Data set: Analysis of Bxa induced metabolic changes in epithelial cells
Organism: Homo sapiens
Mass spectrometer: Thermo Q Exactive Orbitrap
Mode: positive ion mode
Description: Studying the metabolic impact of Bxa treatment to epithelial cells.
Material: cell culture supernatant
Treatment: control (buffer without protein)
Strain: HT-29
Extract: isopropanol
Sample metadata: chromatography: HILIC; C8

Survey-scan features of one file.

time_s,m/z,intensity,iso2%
452,644.135,2.1e5,-
453,72.081,2.5e6,-
453,126.136,5.8e5,-
453,170.100,3.3e5,-
454,118.086,5.3e6,-
454,72.081,1.8e6,-
455,90.977,4.7e5,-
455,226.952,3.2e6,-
456,132.102,5.2e5,-
456,86.096,2.3e5,-
456,226.952,3.4e6,-
457,430.914,6.6e5,-
457,498.902,3.9e5,-
458,118.086,1.0e6,-
458,566.889,2.2e5,-
458,170.081,2.1e6,-
460,192.024,4.2e5,-
460,214.006,2.8e5,-
460,281.994,2.6e5,-
460,242.926,8.6e5,8
461,148.060,1.1e6,1
461,130.050,3.1e5,-
461,229.980,3.0e5,6
461,297.968,2.5e5,7
461,122.924,1.5e6,-
461,207.998,4.7e5,8
461,313.942,2.8e5,12
461,258.900,9.5e5,14
461,245.954,4.4e5,13
462,223.972,4.7e5,14
462,342.861,3.0e5,19
462,329.916,2.8e5,20
462,122.924,2.4e6,17
462,426.823,3.1e5,29
462,261.928,3.0e5,20
462,274.874,1.8e6,23
462,190.912,6.7e5,15
462,358.835,4.7e5,28
462,442.797,3.3e5,37
462,510.784,2.2e5,29
462,526.758,2.0e5,38
463,290.848,1.8e6,28
463,206.886,1.4e6,22
463,363.900,5.2e5,28
463,431.888,3.2e5,25
464,122.924,2.2e6,-
464,279.939,7.5e5,22
464,195.977,5.1e6,15
464,180.003,1.8e6,-
464,347.927,7.7e5,20
464,524.372,5.0e5,5
464,562.328,8.5e5,6
464,352.992,6.6e5,19
464,263.965,4.7e5,14
464,420.979,3.4e5,20
465,337.018,6.5e5,14
465,331.953,4.7e5,14
465,405.005,2.6e5,13
465,120.065,1.6e6,1
465,102.055,3.6e5,-
465,321.044,2.5e5,7
465,74.060,2.5e5,-
466,164.029,3.4e5,-
467,560.312,8.5e5,5
467,522.356,5.9e5,3
468,181.962,6.6e5,14
468,165.988,7.2e5,7
468,297.058,5.7e5,-
468,106.050,5.1e5,-
468,194.102,3.0e5,-
468,176.092,2.0e5,-
469,246.170,8.8e5,-
469,150.014,3.9e5,-
470,534.296,1.6e6,5
471,496.340,1.8e6,4
472,170.081,1.4e6,-
472,518.322,6.3e5,4
472,586.310,2.1e5,4
473,285.968,2.3e5,7
474,90.055,1.6e6,-
474,134.019,9.6e5,-
474,149.993,4.1e5,7
474,165.967,2.2e5,-
474,344.984,2.2e5,15
474,494.325,2.1e5,-
474,329.010,4.8e5,-
475,90.055,2.0e6,-
475,90.055,2.5e6,-
475,335.106,7.3e5,4
475,372.052,3.0e5,-
475,261.023,2.7e5,-
476,134.019,1.1e6,-
476,313.036,5.3e5,1
476,245.049,5.1e5,-
476,356.078,4.6e5,-
477,269.994,3.5e5,-
479,198.185,2.9e5,-
480,288.290,3.1e5,-
480,196.170,2.1e5,-
480,132.066,3.0e5,-
481,232.154,3.2e6,1
481,263.096,2.3e5,5
483,314.031,6.8e5,1
483,285.005,4.4e5,-
483,120.003,3.6e5,-
483,300.979,2.9e5,7
483,330.005,2.9e5,7
485,385.069,2.1e5,-
485,170.081,1.1e6,-
486,147.076,1.8e6,-
486,130.050,8.7e5,-
486,456.106,2.2e5,-
486,527.143,8.8e5,2
486,359.092,5.8e5,1
486,695.194,2.4e5,-
486,543.117,2.4e5,6
486,375.066,2.3e5,6
486,535.130,2.0e5,-
487,169.058,2.3e6,-
487,191.040,9.0e5,1
487,207.014,3.6e5,7
487,84.044,7.3e5,-
487,130.050,8.9e6,-
487,337.110,3.1e5,-
488,185.032,2.0e6,7
488,167.022,2.5e5,-
488,147.076,2.7e7,-
488,84.044,2.3e6,-
489,84.044,3.1e6,-
489,130.050,3.3e7,-
489,84.044,3.9e6,-
489,101.071,6.0e5,-
490,147.076,4.5e7,1
490,130.050,3.5e7,1
490,148.073,2.5e5,-
490,169.058,6.2e6,1
490,131.053,2.0e6,1
490,152.032,9.7e5,-
491,84.044,4.3e6,-
491,151.048,1.1e6,-
492,170.062,3.3e5,-
492,203.139,2.4e5,-
492,84.044,2.1e6,-
492,315.128,2.1e5,-
493,84.044,1.7e6,-
493,116.070,4.0e6,-
494,124.087,2.0e5,-
494,130.050,5.1e6,-
494,116.071,4.1e6,-
494,70.065,2.5e5,-
494,117.074,2.4e5,-
494,147.076,6.5e6,-
494,191.040,7.6e5,-
494,207.014,2.2e5,-
495,124.087,2.8e5,-
496,116.071,1.1e6,-
497,170.081,7.5e5,-
497,124.087,3.3e5,-
497,247.167,2.8e6,1
497,137.071,1.4e6,-
498,104.107,2.6e6,-
498,218.139,3.4e6,1
499,147.076,1.5e6,-
499,130.050,1.1e6,-
499,105.110,5.8e5,-
499,137.071,4.3e6,-
500,104.107,1.4e7,-
500,137.071,4.0e6,-
500,138.074,3.2e5,-
501,104.107,2.6e7,-
501,132.077,7.9e5,-
502,104.107,2.5e7,-
503,154.059,3.4e5,-
503,104.107,2.7e7,-
503,132.077,5.4e6,-
504,104.107,2.1e7,-
504,263.146,3.3e5,-
504,104.107,1.8e7,-
504,170.033,3.4e5,7
505,154.059,8.5e5,-
505,285.128,3.8e5,-
505,133.080,2.3e5,-
505,136.048,4.5e5,-
505,170.033,3.6e5,6
505,154.059,6.8e5,-
506,132.077,4.3e6,-
506,240.095,4.0e6,-
506,501.166,5.3e5,2
506,262.078,3.3e5,-
507,240.095,1.6e7,-
507,200.103,4.1e5,-
507,202.090,2.3e5,-
508,257.073,6.2e5,-
508,240.096,1.8e7,-
508,201.087,3.2e6,1
508,130.050,1.3e6,-
508,218.113,7.1e7,1
508,435.220,1.3e7,2
508,457.202,7.5e6,2
508,147.076,1.9e6,1
